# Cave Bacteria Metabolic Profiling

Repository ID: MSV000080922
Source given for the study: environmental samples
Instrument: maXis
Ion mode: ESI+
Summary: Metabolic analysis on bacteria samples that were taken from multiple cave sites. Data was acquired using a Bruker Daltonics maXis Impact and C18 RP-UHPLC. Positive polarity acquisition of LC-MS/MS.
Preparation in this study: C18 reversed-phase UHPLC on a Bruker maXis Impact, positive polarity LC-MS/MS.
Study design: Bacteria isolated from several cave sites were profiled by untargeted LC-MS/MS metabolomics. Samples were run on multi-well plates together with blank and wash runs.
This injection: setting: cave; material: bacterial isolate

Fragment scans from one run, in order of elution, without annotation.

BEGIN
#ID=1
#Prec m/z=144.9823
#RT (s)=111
(52.9607,6)
(54.9052,9)
(57.0302,9)
(84.0856,14)
(84.9592,14)
(89.0360,8)
(90.0485,16)
(90.9841,8)
(91.0536,80)
(92.0548,8)
(97.0078,5)
(103.0571,13)
(110.0678,10)
(112.1084,8)
(113.9619,8)
(115.0538,69)
(116.0553,10)
(116.8833,8)
(116.9865,12)
(117.0572,100)
(118.0642,51)
(118.9642,8)
(122.0189,5)
(124.0784,9)
(125.9520,9)
(127.0505,20)
(128.0574,8)
(128.1500,5)
(129.0562,10)
(141.0592,8)
(142.0653,9)
(143.0735,79)
END

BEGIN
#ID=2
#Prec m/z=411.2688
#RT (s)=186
(86.0985,4)
(98.0983,6)
(110.0731,4)
(112.1147,14)
(113.0732,6)
(120.0839,5)
(129.1053,9)
(139.1264,4)
(141.1421,12)
(153.1058,100)
(154.1089,7)
(156.0789,3)
(166.0898,6)
(169.1377,54)
(170.1395,3)
(181.1013,27)
(183.1529,3)
(197.1327,40)
(198.1354,4)
(199.1133,5)
(201.1272,3)
(211.1492,4)
(213.1295,4)
(215.1438,87)
(216.1466,12)
(244.1717,3)
(298.1825,37)
(299.1837,10)
(385.2609,3)
END

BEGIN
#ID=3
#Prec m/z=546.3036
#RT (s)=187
(116.0730,11)
(136.0788,33)
(143.1215,10)
(171.1169,6)
(183.1530,47)
(184.1562,4)
(189.1274,9)
(211.1485,28)
(212.1518,3)
(227.1095,3)
(233.1336,100)
(234.1366,14)
(235.1482,12)
(261.1288,48)
(262.1313,9)
(263.1443,3)
(268.1699,6)
(279.1389,16)
(286.1818,50)
(287.1837,6)
(300.1962,4)
(376.1938,17)
(377.1970,3)
END

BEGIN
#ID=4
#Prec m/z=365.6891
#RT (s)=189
(84.0834,35)
(86.0957,33)
(91.0545,29)
(110.0722,83)
(111.0940,24)
(116.0745,51)
(120.0816,100)
(127.0848,27)
(129.1045,61)
(130.0862,28)
(136.0782,50)
(144.0853,25)
(146.0639,29)
(153.0663,25)
(156.0806,24)
(167.0862,45)
(170.1454,23)
(173.1307,25)
(176.1135,29)
(183.1167,35)
(183.1507,40)
(185.1031,23)
(188.0739,66)
(204.1430,24)
(213.1411,30)
(217.1381,27)
(219.1175,25)
(221.1288,24)
(224.1123,25)
(226.1194,23)
(230.0593,27)
(235.1196,34)
(244.1692,52)
(310.1054,27)
(311.1635,26)
(323.1783,23)
END

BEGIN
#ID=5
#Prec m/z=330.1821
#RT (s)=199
(84.0461,12)
(102.0581,8)
(103.0586,5)
(110.0744,11)
(116.0732,10)
(120.0843,66)
(121.0886,5)
(130.0516,12)
(136.0779,5)
(141.1056,36)
(143.1215,48)
(146.1004,11)
(148.0620,9)
(152.0850,6)
(154.0899,8)
(166.0648,5)
(167.0951,6)
(169.1012,19)
(169.1382,5)
(170.1044,5)
(171.1169,31)
(174.1313,9)
(179.0976,5)
(197.1071,10)
(199.1151,5)
(208.0761,8)
(217.1389,100)
(218.1418,16)
(225.1033,19)
(227.1082,13)
(245.1206,68)
(245.1703,7)
(246.1237,10)
(268.1725,10)
(270.1675,6)
(288.1769,7)
END

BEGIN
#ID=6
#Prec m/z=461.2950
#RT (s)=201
(86.0988,3)
(98.0616,10)
(110.0726,22)
(120.0824,7)
(126.0572,10)
(129.1045,7)
(136.0792,4)
(157.0992,5)
(166.0901,5)
(167.1197,3)
(169.1363,20)
(178.1365,8)
(183.1513,7)
(195.1172,6)
(197.1321,12)
(201.1270,3)
(203.1219,4)
(206.1309,3)
(215.1407,3)
(217.1358,5)
(223.1584,24)
(229.1575,15)
(251.1533,15)
(263.1436,100)
(264.1459,16)
(348.1948,3)
(360.1978,49)
(361.2002,12)
END

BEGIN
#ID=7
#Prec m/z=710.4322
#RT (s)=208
(86.0993,6)
(127.0910,7)
(155.0865,21)
(169.1385,19)
(181.1038,9)
(185.1703,6)
(197.1349,17)
(199.1142,18)
(209.0989,21)
(215.1463,100)
(216.1490,11)
(227.1094,14)
(272.1689,48)
(273.1721,8)
(280.1743,37)
(281.1777,6)
(308.1706,18)
(309.1721,4)
(310.2222,7)
(326.1809,21)
(367.2446,6)
(385.2568,18)
(386.2593,6)
(393.2612,23)
(394.2645,5)
(411.2734,5)
(421.2572,16)
(439.2686,21)
(440.2695,8)
(470.2745,7)
(478.2802,27)
(479.2844,5)
(496.2912,28)
(497.2948,6)
(692.4231,5)
(710.4314,54)
END

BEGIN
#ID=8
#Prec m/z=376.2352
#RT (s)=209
(86.0989,8)
(103.0584,4)
(110.0755,6)
(116.0744,4)
(120.0850,61)
(121.0873,5)
(129.1059,5)
(130.0543,4)
(147.0812,6)
(166.0920,4)
(169.1381,5)
(171.1553,6)
(183.1549,13)
(185.1707,7)
(199.1516,4)
(211.1509,4)
(217.1404,10)
(227.1094,4)
(229.1624,100)
(230.1646,13)
(244.1378,13)
(245.1370,5)
END

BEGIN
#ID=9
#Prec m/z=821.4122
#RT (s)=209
(118.0874,3)
(195.1191,6)
(197.1372,3)
(211.1492,6)
(212.1423,3)
(217.1369,3)
(226.1251,11)
(227.1238,4)
(229.1600,6)
(230.1207,10)
(244.1369,10)
(245.1329,4)
(267.1233,9)
(295.1209,10)
(296.1726,3)
(313.1598,4)
(314.1812,9)
(323.1801,13)
(328.1743,5)
(331.1731,4)
(341.1907,9)
(392.1763,12)
(410.2151,4)
(428.2259,16)
(429.2321,4)
(430.2435,10)
(439.3029,6)
(527.2990,100)
(528.3024,33)
(529.3050,6)
(617.2941,3)
(757.4092,3)
(819.4317,3)
(821.4135,22)
END

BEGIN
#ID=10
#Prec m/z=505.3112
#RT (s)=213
(86.0986,4)
(136.0784,29)
(183.1524,6)
(229.1593,100)
(230.1618,13)
(249.1642,12)
(250.1660,4)
END

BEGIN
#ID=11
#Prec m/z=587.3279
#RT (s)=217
(120.0827,7)
(127.0887,28)
(155.0844,47)
(156.0858,5)
(183.1526,71)
(184.1552,9)
(189.1261,12)
(200.1411,3)
(211.1476,43)
(212.1499,4)
(215.1421,5)
(217.1366,10)
(229.1589,9)
(245.1313,7)
(263.1454,3)
(274.1592,7)
(284.1439,17)
(286.1808,100)
(287.1833,14)
(302.1550,9)
(371.2141,7)
(399.2072,9)
(400.2123,3)
(430.2611,4)
(433.2507,6)
(458.2571,6)
(484.2966,6)
(512.2936,4)
(587.3229,6)
END

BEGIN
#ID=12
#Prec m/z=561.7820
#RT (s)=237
(91.0537,4)
(110.0699,8)
(116.0693,8)
(120.0812,7)
(129.1019,4)
(136.0755,100)
(137.0778,10)
(155.0812,8)
(183.1479,9)
(199.1108,4)
(211.1419,7)
(217.1331,41)
(218.1352,9)
(226.1175,5)
(227.1059,5)
(229.1556,12)
(230.1121,18)
(235.1440,34)
(236.1462,6)
(244.1289,5)
(245.1266,20)
(246.1283,5)
(252.0944,4)
(263.1389,19)
(264.1405,4)
(337.2242,5)
(359.2040,6)
(360.1897,6)
(361.1913,5)
(365.2167,4)
(430.7184,9)
(431.2126,4)
(502.2630,5)
(503.2603,4)
(519.2542,5)
(527.2941,12)
END

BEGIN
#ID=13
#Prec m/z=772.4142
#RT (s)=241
(110.0713,7)
(120.0810,7)
(155.0858,7)
(169.1322,9)
(171.1106,6)
(183.1478,10)
(199.1069,15)
(211.1401,13)
(213.1180,7)
(215.1375,15)
(217.1305,21)
(226.1188,11)
(227.1006,36)
(229.1523,22)
(230.1093,15)
(230.1545,7)
(243.1312,7)
(244.1259,26)
(245.1257,19)
(261.1415,6)
(263.1354,9)
(268.1620,17)
(323.1632,6)
(325.1805,6)
(326.2036,7)
(340.1805,8)
(344.1832,7)
(358.1934,100)
(359.1980,16)
(360.1929,7)
(428.2074,9)
(472.2748,6)
(505.2614,11)
(602.3140,29)
(603.3144,10)
(772.4113,16)
END

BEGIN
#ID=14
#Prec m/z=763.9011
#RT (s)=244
(130.0502,6)
(136.0767,5)
(147.0763,18)
(155.0811,4)
(183.1499,8)
(211.1442,7)
(212.1024,4)
(213.0888,4)
(215.1390,4)
(217.1335,9)
(226.1201,3)
(227.1034,10)
(229.1546,5)
(230.1155,7)
(235.1443,5)
(244.1304,100)
(245.1310,21)
(252.1349,4)
(263.1394,4)
(326.2082,8)
(327.2102,4)
(337.2243,14)
(338.2246,5)
(357.2112,3)
(360.1913,7)
(365.2178,14)
(366.2223,3)
(395.1978,4)
(413.2041,4)
(538.3590,5)
(609.3400,4)
(656.3252,10)
(657.3239,3)
END

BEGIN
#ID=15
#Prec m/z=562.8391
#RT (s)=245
(101.0741,12)
(118.0900,19)
(120.0848,66)
(126.0583,22)
(167.1223,17)
(171.1549,83)
(181.1021,15)
(183.1187,18)
(195.1196,29)
(199.1140,86)
(199.1498,33)
(209.0994,17)
(217.1404,57)
(227.1100,96)
(228.1121,13)
(229.1247,51)
(242.1576,11)
(245.1349,92)
(246.1386,12)
(247.1362,12)
(261.1688,13)
(292.1748,17)
(326.1814,20)
(342.1922,100)
(343.1942,24)
(344.1920,77)
(345.1964,12)
(358.2234,29)
(427.2817,43)
(428.2873,11)
(455.2797,88)
(456.2826,28)
(472.3044,62)
(473.3087,17)
(486.2853,21)
(555.3463,32)
END

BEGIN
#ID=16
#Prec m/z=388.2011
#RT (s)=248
(110.0720,100)
(136.0765,52)
(149.1093,38)
(171.1506,93)
(177.1035,99)
(183.0904,32)
(184.0781,31)
(195.9934,42)
(217.1334,38)
(230.1028,36)
(240.1028,50)
(245.1330,33)
(249.1139,32)
(264.0672,50)
(265.1312,36)
(282.0807,32)
(291.1011,42)
(297.1432,71)
(300.1000,68)
(311.1411,46)
(318.1138,62)
(320.1447,63)
(325.1464,33)
(337.1595,36)
(347.1716,60)
(352.6627,32)
(359.6763,48)
(361.6663,94)
(365.1207,32)
(368.1668,41)
(368.6702,82)
(369.6729,48)
(375.6623,32)
(384.6648,31)
(386.1777,43)
END

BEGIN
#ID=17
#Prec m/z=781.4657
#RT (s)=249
(86.0969,24)
(110.0703,31)
(120.0818,28)
(129.1030,27)
(169.1350,36)
(173.0904,28)
(183.1485,33)
(199.1122,26)
(211.1459,40)
(212.1034,26)
(213.1279,38)
(214.1175,26)
(215.1402,54)
(217.1221,35)
(226.1208,27)
(227.1111,24)
(229.1562,76)
(230.1152,100)
(230.1575,25)
(244.1305,83)
(263.1375,24)
(278.1141,23)
(278.1504,26)
(312.1632,25)
(326.2173,22)
(328.1326,22)
(341.1855,31)
(344.1858,32)
(383.2318,50)
(428.2159,35)
(453.2528,27)
(464.7202,23)
(529.7587,24)
(563.7458,29)
(577.3302,25)
(627.3542,22)
END

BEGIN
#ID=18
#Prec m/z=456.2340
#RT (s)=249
(86.0962,4)
(91.0541,5)
(110.0705,13)
(116.0715,8)
(119.0481,6)
(120.0808,4)
(129.1027,8)
(136.0754,100)
(137.0794,11)
(155.0831,5)
(156.0777,3)
(170.0619,4)
(184.0749,3)
(195.0740,5)
(214.0489,3)
(217.1343,6)
(229.0949,5)
(229.1521,8)
(235.1431,16)
(245.1279,3)
(263.1371,4)
(285.1225,4)
(286.1750,3)
(292.1253,14)
(310.1251,3)
(311.1497,3)
(325.1634,5)
(383.2225,3)
(393.1851,8)
(403.2035,3)
(405.2094,8)
(439.1935,17)
(440.1978,3)
END

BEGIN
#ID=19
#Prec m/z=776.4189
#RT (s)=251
(120.0803,4)
(148.0594,6)
(169.1326,7)
(197.1265,11)
(209.0894,4)
(213.0845,4)
(217.1308,3)
(229.1530,4)
(230.1119,22)
(245.1117,100)
(246.1149,12)
(296.1950,15)
(298.1725,5)
(331.1585,13)
(342.1765,10)
(355.1565,7)
(395.2612,7)
(397.2405,7)
(411.7356,4)
(427.2638,6)
(455.2607,12)
(472.2868,8)
(473.2860,4)
(486.2651,5)
(496.3073,6)
(527.2761,4)
(555.3210,5)
(583.3190,31)
(584.3202,10)
(608.3360,5)
(626.3456,9)
(682.3867,4)
(707.4015,10)
(708.3967,5)
(725.4114,15)
(726.4190,7)
END

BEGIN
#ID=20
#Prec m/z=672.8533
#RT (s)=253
(120.0786,25)
(126.0551,19)
(136.0743,26)
(147.0745,19)
(155.0804,26)
(169.1319,71)
(171.1111,45)
(171.1457,22)
(197.1261,73)
(199.1052,100)
(199.1437,21)
(200.1360,25)
(211.1430,19)
(213.1604,20)
(215.1375,39)
(217.1278,26)
(227.0990,18)
(229.1510,62)
(230.1104,25)
(244.1260,54)
(245.1133,77)
(263.1311,21)
(279.1687,19)
(280.1617,48)
(296.1938,41)
(298.1726,69)
(299.1738,25)
(337.2194,19)
(341.1752,26)
(360.1857,43)
(376.2148,30)
(397.2381,72)
(455.2595,18)
(473.2710,80)
(474.2751,47)
(583.3181,27)
END

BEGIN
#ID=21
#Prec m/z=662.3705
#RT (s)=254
(101.0716,5)
(120.0802,11)
(129.1025,6)
(171.1129,5)
(181.0938,7)
(183.1473,6)
(195.1115,6)
(197.1273,10)
(199.1067,10)
(209.0907,8)
(211.1422,8)
(215.1378,9)
(217.1333,11)
(229.1543,19)
(230.1139,11)
(244.1274,18)
(245.1131,100)
(246.1173,10)
(280.1639,12)
(284.1560,5)
(296.1936,8)
(297.1829,5)
(298.1761,19)
(299.1777,8)
(342.1804,14)
(355.1590,6)
(397.2440,16)
(398.2407,6)
(427.2705,6)
(455.2602,10)
(472.2920,5)
(478.2964,5)
(496.3079,20)
(497.3183,5)
(583.3200,20)
(584.3215,8)
END

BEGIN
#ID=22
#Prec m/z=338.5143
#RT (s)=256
(83.0625,9)
(84.0829,8)
(93.0433,8)
(110.0719,36)
(111.0759,8)
(116.0717,18)
(120.0593,8)
(120.0802,15)
(129.1011,12)
(130.0659,6)
(130.0852,9)
(141.0690,8)
(147.1127,8)
(155.0887,6)
(159.0901,7)
(167.0603,9)
(167.1150,8)
(176.1195,8)
(185.0719,7)
(185.1071,23)
(186.1066,7)
(195.0916,7)
(196.0927,7)
(212.1174,100)
(213.0666,8)
(213.1200,9)
(217.1342,8)
(221.0751,6)
(223.0877,7)
(235.0792,6)
(240.1168,7)
(244.1643,14)
(271.0791,9)
(274.1556,7)
(280.1794,13)
(325.2003,23)
END

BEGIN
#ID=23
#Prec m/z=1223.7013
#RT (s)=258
(199.1468,6)
(296.1957,7)
(298.2102,5)
(342.1802,17)
(343.1831,5)
(344.1816,15)
(359.2080,7)
(395.2646,7)
(454.2267,5)
(455.2628,17)
(456.2686,5)
(472.2401,18)
(472.2932,6)
(554.3340,7)
(555.3325,6)
(583.3217,51)
(584.3247,20)
(585.3231,7)
(639.3896,5)
(682.3903,17)
(752.4727,22)
(753.4713,13)
(781.4571,6)
(827.4359,14)
(828.4330,6)
(829.4415,6)
(880.5260,65)
(881.5286,42)
(882.5296,8)
(926.4964,93)
(927.4981,61)
(928.4993,13)
(1025.5676,13)
(1026.5645,10)
(1221.6809,9)
(1223.7029,100)
END

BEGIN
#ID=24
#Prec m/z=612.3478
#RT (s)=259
(118.0841,14)
(120.0795,27)
(126.0532,9)
(169.1308,12)
(171.1468,100)
(183.1478,10)
(195.1096,22)
(197.1268,16)
(199.1051,49)
(199.1416,100)
(200.1087,11)
(200.1447,12)
(201.1222,14)
(209.0897,12)
(212.0999,13)
(217.1309,33)
(227.0995,67)
(229.1152,30)
(229.1525,15)
(245.1218,43)
(247.1259,13)
(298.2084,9)
(326.1682,13)
(342.1771,50)
(344.1777,63)
(345.1824,17)
(358.2068,18)
(427.2659,26)
(455.2580,45)
(456.2623,12)
(472.2827,17)
(486.2628,11)
(554.3218,11)
(555.3212,15)
(583.3159,53)
(584.3146,20)
END

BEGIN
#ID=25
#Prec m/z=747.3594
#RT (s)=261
(86.0947,3)
(116.0696,7)
(136.0733,5)
(233.1249,100)
(234.1284,15)
(261.1190,44)
(262.1221,8)
(279.1292,9)
(372.1845,9)
(376.1797,24)
(377.1835,6)
(441.2421,3)
(469.2343,13)
(470.2380,3)
(489.2596,3)
(604.2995,4)
(632.2950,3)
END

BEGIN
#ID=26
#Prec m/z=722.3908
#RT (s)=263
(129.1016,18)
(155.0798,17)
(169.1310,57)
(171.1101,34)
(183.1487,21)
(197.1266,40)
(199.1055,73)
(199.1415,18)
(212.1015,16)
(215.1398,16)
(217.1329,15)
(226.1183,16)
(227.1016,23)
(229.1173,17)
(229.1509,54)
(230.1118,17)
(235.1134,14)
(245.1157,15)
(278.1458,19)
(280.1636,18)
(296.1937,23)
(297.1931,17)
(298.1731,100)
(299.1747,17)
(326.2038,18)
(331.1572,20)
(342.1760,21)
(344.1772,23)
(369.2427,16)
(397.2401,66)
(428.2069,25)
(468.3090,17)
(496.3070,38)
(497.3227,22)
(583.3200,22)
(722.3882,25)
END

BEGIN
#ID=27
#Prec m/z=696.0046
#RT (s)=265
(110.0704,21)
(120.0810,28)
(126.0539,16)
(167.1171,28)
(183.1475,18)
(195.1118,29)
(198.1242,25)
(200.1390,23)
(211.1421,19)
(212.1379,18)
(215.1370,18)
(216.0965,15)
(226.1179,43)
(229.1535,26)
(234.1097,21)
(235.1189,17)
(245.1119,54)
(263.1352,21)
(266.1219,15)
(269.1059,18)
(278.1449,29)
(285.0980,16)
(296.1602,29)
(323.1706,39)
(331.1557,60)
(342.1773,18)
(360.1875,19)
(367.2311,16)
(395.2279,19)
(413.1544,19)
(427.2701,14)
(428.2106,100)
(429.2119,18)
(436.6911,15)
(493.2339,14)
(583.3246,24)
END

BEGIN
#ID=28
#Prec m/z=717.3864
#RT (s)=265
(120.0799,11)
(167.1180,6)
(169.1334,31)
(170.1350,6)
(195.1117,9)
(197.1279,11)
(217.1326,7)
(229.1535,5)
(245.1134,100)
(246.1157,15)
(268.2017,9)
(282.1424,5)
(292.1277,10)
(296.1944,8)
(310.1394,29)
(311.1416,7)
(342.1811,19)
(355.1608,8)
(358.2124,7)
(381.2111,39)
(382.2135,8)
(409.2064,52)
(410.2081,16)
(427.2707,12)
(455.2627,20)
(456.2659,7)
(472.2891,9)
(480.2792,14)
(486.2669,9)
(508.2745,38)
(509.2794,8)
(555.3281,6)
(583.3215,41)
(584.3243,11)
(607.3400,11)
(682.3881,7)
END

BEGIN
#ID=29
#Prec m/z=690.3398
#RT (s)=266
(110.0718,30)
(115.0863,21)
(120.0803,45)
(167.1174,17)
(169.1344,29)
(173.1314,18)
(183.1488,24)
(195.1118,34)
(198.1238,25)
(211.1444,18)
(212.1391,21)
(217.0799,22)
(226.1168,60)
(229.1552,21)
(235.1164,25)
(263.1371,21)
(266.1232,18)
(269.1060,31)
(278.1482,30)
(295.1750,17)
(296.1595,35)
(314.1342,26)
(323.1699,43)
(331.1596,65)
(360.1860,25)
(367.2321,21)
(380.1714,19)
(395.2279,18)
(397.1624,38)
(410.2053,18)
(428.2144,100)
(429.2115,31)
(485.2358,24)
(526.2639,23)
(673.3348,22)
(682.3522,19)
END

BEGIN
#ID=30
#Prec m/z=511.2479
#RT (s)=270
(86.0926,4)
(110.0697,7)
(120.0781,7)
(129.0991,7)
(130.0635,16)
(131.0675,5)
(136.0759,3)
(156.0748,3)
(183.1499,4)
(195.1113,3)
(213.1182,4)
(227.1151,100)
(228.1172,19)
(229.1513,15)
(255.1087,87)
(256.1112,13)
(257.1133,5)
(283.1037,16)
(284.1039,8)
(333.1392,3)
END
